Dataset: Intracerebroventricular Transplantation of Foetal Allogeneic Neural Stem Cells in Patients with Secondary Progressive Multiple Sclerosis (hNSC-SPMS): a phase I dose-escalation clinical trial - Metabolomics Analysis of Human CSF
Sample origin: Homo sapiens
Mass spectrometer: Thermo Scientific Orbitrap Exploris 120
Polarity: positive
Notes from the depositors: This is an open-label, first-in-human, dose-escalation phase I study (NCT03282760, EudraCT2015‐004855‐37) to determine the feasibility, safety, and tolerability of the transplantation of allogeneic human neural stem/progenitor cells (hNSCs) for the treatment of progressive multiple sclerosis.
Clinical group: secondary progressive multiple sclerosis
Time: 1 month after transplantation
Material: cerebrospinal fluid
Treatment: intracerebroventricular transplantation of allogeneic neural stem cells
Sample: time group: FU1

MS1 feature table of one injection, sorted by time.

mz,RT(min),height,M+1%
573.1474,3.05,7.3e4,-
568.1918,3.05,6.0e4,-
795.2076,3.05,2.6e5,75
743.1751,3.05,7.5e4,-
843.1561,3.05,5.4e4,-
783.1674,3.06,2.5e5,61
69.0446,3.06,1.1e5,-
744.1755,3.06,5.9e4,61
75.0998,3.06,6.3e4,-
810.0921,3.06,5.5e4,-
130.1591,3.07,1.3e5,-
771.5732,3.07,7.4e4,58
619.0985,3.08,3.3e5,45
614.1430,3.08,2.9e5,50
294.9390,3.08,1.9e5,-
783.0694,3.08,1.8e5,-
695.0965,3.08,9.3e4,55
690.1414,3.08,8.6e4,63
370.3009,3.08,8.1e4,-
896.5456,3.08,5.2e4,-
808.0768,3.08,1.9e5,-
501.3764,3.08,7.5e4,-
820.0766,3.09,9.1e4,-
387.1326,3.09,2.7e5,17
369.1219,3.09,8.1e4,-
113.0711,3.10,5.7e5,-
124.0870,3.10,4.7e5,-
308.2949,3.10,1.7e5,26
457.3503,3.10,1.4e5,27
343.7875,3.10,6.4e4,-
361.2222,3.10,5.5e4,-
83.0605,3.10,2.2e5,-
237.0801,3.10,1.1e5,-
191.1430,3.10,7.8e4,-
110.5218,3.10,6.2e4,-
101.0711,3.10,5.7e4,-
226.1802,3.11,7.9e5,12
408.3085,3.11,6.8e5,24
228.1958,3.11,6.7e5,14
395.3632,3.11,3.7e5,24
212.2009,3.11,2.6e5,-
244.1908,3.11,1.4e5,-
399.3946,3.11,1.0e5,36
661.4506,3.11,9.9e4,-
198.1853,3.11,9.3e4,-
173.1325,3.11,8.0e4,-
729.6486,3.11,7.9e4,-
597.1169,3.11,7.0e4,-
522.2048,3.11,5.2e4,-
840.1580,3.11,2.9e5,73
845.1135,3.11,2.3e5,-
846.1140,3.11,2.2e5,69
209.1536,3.11,1.8e5,-
413.3238,3.11,1.5e5,22
154.9902,3.11,1.3e5,-
208.1695,3.11,1.2e5,-
656.4951,3.11,1.0e5,-
785.0850,3.11,8.4e4,-
444.3061,3.11,6.8e4,-
515.1026,3.11,5.5e4,-
427.2206,3.11,5.2e4,-
158.9641,3.11,4.4e5,-
429.0887,3.11,2.4e5,31
796.0771,3.11,1.9e5,-
135.0030,3.11,1.4e5,-
771.0701,3.11,1.0e5,-
898.5553,3.11,7.5e4,-
455.3345,3.12,5.8e5,23
447.0999,3.12,3.8e5,37
469.0816,3.12,7.4e4,-
552.1971,3.12,2.5e5,43
617.4240,3.12,1.4e5,36
612.4686,3.12,1.2e5,27
782.1891,3.12,6.7e4,-
369.2976,3.13,1.2e5,28
557.1526,3.13,5.7e4,-
859.1651,3.13,8.3e4,71
854.2099,3.13,7.2e4,-
568.4423,3.14,2.3e5,38
769.5607,3.14,1.3e5,-
776.2328,3.14,1.2e5,65
781.1884,3.14,1.0e5,-
800.1630,3.14,7.6e4,-
573.3977,3.14,3.8e5,29
709.1487,3.14,1.6e5,53
83.0605,3.14,1.1e5,-
783.1869,3.14,6.1e4,-
171.1492,3.15,8.1e4,-
529.3715,3.15,7.6e5,28
524.4160,3.15,3.1e5,27
402.3343,3.15,5.2e4,-
521.2037,3.16,3.0e5,30
480.3897,3.16,2.0e5,29
543.3869,3.16,6.3e4,-
228.1958,3.16,4.4e5,10
124.0871,3.16,3.5e5,-
226.1802,3.16,2.9e5,11
408.3085,3.16,2.8e5,19
244.1908,3.16,2.6e5,19
182.9851,3.16,1.3e5,-
597.1168,3.16,8.8e4,-
209.1536,3.16,7.3e4,-
441.3189,3.17,6.1e5,26
912.1979,3.17,1.6e5,82
499.3609,3.17,9.9e4,28
616.1399,3.17,9.6e4,-
436.3634,3.17,1.6e5,25
455.3345,3.18,1.7e5,27
571.1681,3.18,1.2e5,53
397.2926,3.18,1.2e5,-
113.0711,3.19,4.6e5,-
124.0870,3.19,4.3e5,-
874.5549,3.19,1.4e5,-
764.1599,3.19,6.4e4,-
411.3082,3.19,5.6e4,-
85.0761,3.20,3.1e5,-
89.5068,3.20,1.6e5,-
87.0918,3.20,1.2e5,-
498.9015,3.20,9.2e4,-
111.0919,3.20,7.9e4,-
101.0712,3.20,6.2e4,-
596.1692,3.20,5.6e4,-
343.2857,3.20,1.6e5,-
354.3367,3.20,8.3e4,-
124.0871,3.21,5.2e5,-
334.3105,3.21,2.5e5,21
163.0978,3.21,1.4e5,-
179.0927,3.21,6.1e4,-
597.1168,3.21,7.8e4,49
593.1580,3.22,3.0e5,50
840.1579,3.22,5.0e4,-
744.5547,3.22,5.9e4,60
814.5728,3.22,5.4e4,-
113.0711,3.23,4.5e5,-
124.0871,3.23,2.9e5,-
521.2037,3.23,8.1e4,-
248.1476,3.24,1.3e5,-
869.2228,3.24,1.2e5,-
859.1643,3.24,8.0e4,78
871.2214,3.24,7.6e4,-
867.2657,3.24,6.3e4,-
709.1484,3.24,5.3e4,56
669.2415,3.24,5.2e5,61
140.0683,3.24,1.5e5,-
657.1121,3.24,7.1e4,52
267.2683,3.24,6.8e4,-
479.3710,3.24,7.4e4,-
917.1530,3.24,7.3e4,-
268.6609,3.24,5.2e4,-
630.1746,3.25,7.5e5,54
635.1301,3.25,4.9e5,46
664.2861,3.25,4.1e5,56
703.1175,3.25,1.4e5,53
763.0840,3.25,1.4e5,65
87.0918,3.25,1.1e5,-
639.1015,3.25,9.7e4,54
783.1673,3.25,2.5e5,72
708.1702,3.25,2.1e5,60
334.3106,3.25,1.9e5,-
778.2121,3.25,1.2e5,66
655.1042,3.25,1.0e5,58
667.2846,3.25,6.1e4,-
113.0711,3.26,3.4e5,-
124.0871,3.26,3.3e5,-
114.0735,3.26,2.2e5,-
702.2141,3.26,8.0e5,58
667.1768,3.26,2.5e5,55
864.2671,3.26,1.8e5,76
651.1452,3.26,6.3e4,-
103.9555,3.27,3.8e5,-
912.1975,3.27,2.4e5,84
775.1567,3.27,1.1e5,76
870.2236,3.27,9.8e4,-
110.0202,3.28,6.8e5,-
840.1585,3.28,6.9e4,-
660.2239,3.29,1.2e5,-
498.9018,3.29,7.8e4,-
242.0738,3.29,3.3e5,-
793.0537,3.29,1.5e5,-
619.0991,3.29,9.5e5,-
654.2105,3.29,9.1e5,-
357.0668,3.29,8.1e5,14
299.0617,3.29,7.1e5,-
519.1389,3.29,6.6e5,48
595.1377,3.29,4.7e5,-
322.0777,3.29,3.1e5,-
207.0325,3.29,2.4e5,-
375.0953,3.29,2.2e5,-
429.0885,3.30,7.2e5,22
650.1260,3.30,5.0e5,-
621.0961,3.30,4.2e5,-
816.5874,3.30,3.4e5,48
619.1283,3.30,2.9e5,-
225.0429,3.30,2.7e5,-
640.1427,3.30,2.5e5,-
382.0445,3.30,2.5e5,-
149.0449,3.30,2.5e5,-
190.0714,3.30,2.2e5,-
597.1356,3.30,2.1e5,-
603.1055,3.30,2.0e5,-
